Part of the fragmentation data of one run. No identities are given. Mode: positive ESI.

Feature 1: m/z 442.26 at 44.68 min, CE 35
425.13 100
369.24 4

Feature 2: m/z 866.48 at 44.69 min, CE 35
848.43 5
847.75 5
767.59 5
643.34 8
570.45 34
569.36 100
553.40 5
538.36 18
537.24 45

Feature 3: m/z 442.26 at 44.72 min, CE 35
425.01 100
370.24 9
369.01 11

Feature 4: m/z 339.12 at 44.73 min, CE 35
283.10 100

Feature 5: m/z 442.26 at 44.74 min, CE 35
425.16 100
424.51 16
370.23 6
369.02 5

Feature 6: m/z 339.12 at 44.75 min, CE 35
283.09 100

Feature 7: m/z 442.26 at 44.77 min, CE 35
425.07 100
370.24 7
369.14 5

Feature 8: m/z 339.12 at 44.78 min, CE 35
283.06 100

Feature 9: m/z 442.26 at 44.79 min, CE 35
425.21 100
424.53 35
386.25 6
370.22 36
369.13 10
264.19 8
263.15 8
238.13 6
237.23 4
232.19 5

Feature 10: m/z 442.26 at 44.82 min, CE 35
425.07 100
370.12 6

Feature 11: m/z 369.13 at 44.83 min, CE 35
313.11 100

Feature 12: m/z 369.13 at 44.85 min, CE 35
313.09 100

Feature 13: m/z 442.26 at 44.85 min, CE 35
425.15 100
370.21 7

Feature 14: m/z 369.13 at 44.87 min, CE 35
313.09 100

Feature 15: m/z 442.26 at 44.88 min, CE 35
428.24 8
425.25 100
424.40 51
415.23 6
414.26 7
412.18 7
407.29 5
406.63 6
401.15 5
400.09 13
399.34 12
385.83 16
382.31 6
374.18 5
370.21 80
368.96 34
365.23 39
350.31 6
314.20 5
309.37 8
264.14 10
263.14 22
238.07 7
237.21 14
231.03 6
219.86 8
217.25 9
179.06 6

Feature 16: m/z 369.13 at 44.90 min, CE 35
337.12 5
313.09 100
311.08 8

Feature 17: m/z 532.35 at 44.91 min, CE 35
518.39 48
517.47 56
516.07 55
515.35 93
514.25 65
505.34 30
504.26 53
501.31 47
497.00 65
491.29 51
489.29 42
488.26 33
487.14 100
475.93 43
472.09 88
462.38 26
460.25 58
456.89 37
447.24 26
435.30 39
429.22 65
428.32 33
421.10 29
358.97 24
350.35 24
349.19 23
327.29 24
252.29 24

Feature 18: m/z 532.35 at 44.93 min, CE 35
518.47 36
515.26 72
514.20 32
505.30 36
504.18 38
497.42 41
491.25 40
490.25 34
489.44 36
487.09 55
473.32 38
472.11 58
463.42 21
461.37 54
460.11 53
447.32 40
429.20 78
420.46 15
417.43 17
371.26 20
355.71 17
353.22 100
350.18 44
349.15 21
347.38 16
304.95 17
283.22 16
151.03 17

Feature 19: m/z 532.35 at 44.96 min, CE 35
518.16 32
517.22 36
515.47 33
514.62 60
505.17 28
503.38 49
501.19 23
497.33 100
491.40 38
490.50 22
489.15 25
487.30 31
476.25 38
472.40 27
463.29 24
462.41 30
461.18 51
455.44 21
447.54 32
429.23 90
428.16 40
417.31 22
379.36 26
353.14 81
349.32 29
335.12 20
319.32 20
279.23 37

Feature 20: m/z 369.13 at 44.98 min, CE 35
354.25 7
339.13 6
338.14 6
337.14 59
325.08 10
313.14 100
312.32 15
311.10 82
299.06 6

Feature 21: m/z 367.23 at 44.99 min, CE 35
325.22 7
311.14 100
299.19 30
297.18 4
255.21 17
243.14 15
241.13 6

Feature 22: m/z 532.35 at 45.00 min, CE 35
518.20 82
517.19 18
515.35 100
514.42 58
505.32 88
504.40 26
501.23 19
497.17 37
494.66 18
491.23 32
490.34 16
489.36 38
479.21 17
475.50 32
473.24 57
472.32 41
464.05 23
429.14 57
428.17 62
423.02 23
420.22 31
411.06 25
393.20 26
383.30 25
382.02 19
359.25 23
353.20 32
304.57 18

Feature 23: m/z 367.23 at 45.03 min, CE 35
325.24 6
311.17 100
299.19 30
255.20 17
243.13 15
241.12 6

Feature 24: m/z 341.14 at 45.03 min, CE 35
323.17 100
285.10 7
269.10 59
237.20 25
219.09 9

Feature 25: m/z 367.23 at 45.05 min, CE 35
325.21 6
311.17 100
299.16 26
255.11 16
243.13 13
241.11 5

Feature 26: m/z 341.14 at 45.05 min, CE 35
323.17 100
285.07 8
269.12 61
237.14 25
219.10 10

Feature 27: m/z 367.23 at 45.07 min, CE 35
325.17 5
311.17 100
299.18 25
255.12 15
243.14 12
241.10 4

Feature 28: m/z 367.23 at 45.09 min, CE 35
325.22 4
311.15 100
299.19 21
255.13 11
243.22 11

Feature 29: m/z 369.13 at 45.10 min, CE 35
337.15 6
313.09 100
311.10 9

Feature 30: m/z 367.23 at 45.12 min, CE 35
311.16 100
299.18 17
255.14 10
243.24 8

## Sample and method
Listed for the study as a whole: Glycyrrhiza glabra, Glycyrrhiza pallidiflora, Glycyrrhiza uralensis
Mass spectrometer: LTQ-FT (Thermo Fisher Scientific)
Run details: organism: Glycyrrhiza glabra; tissue: leaf; isolate: KDRI2022_SE34_GG0001
Data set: Comparison of leaf metabolits among Glycyrrhiza species
Repository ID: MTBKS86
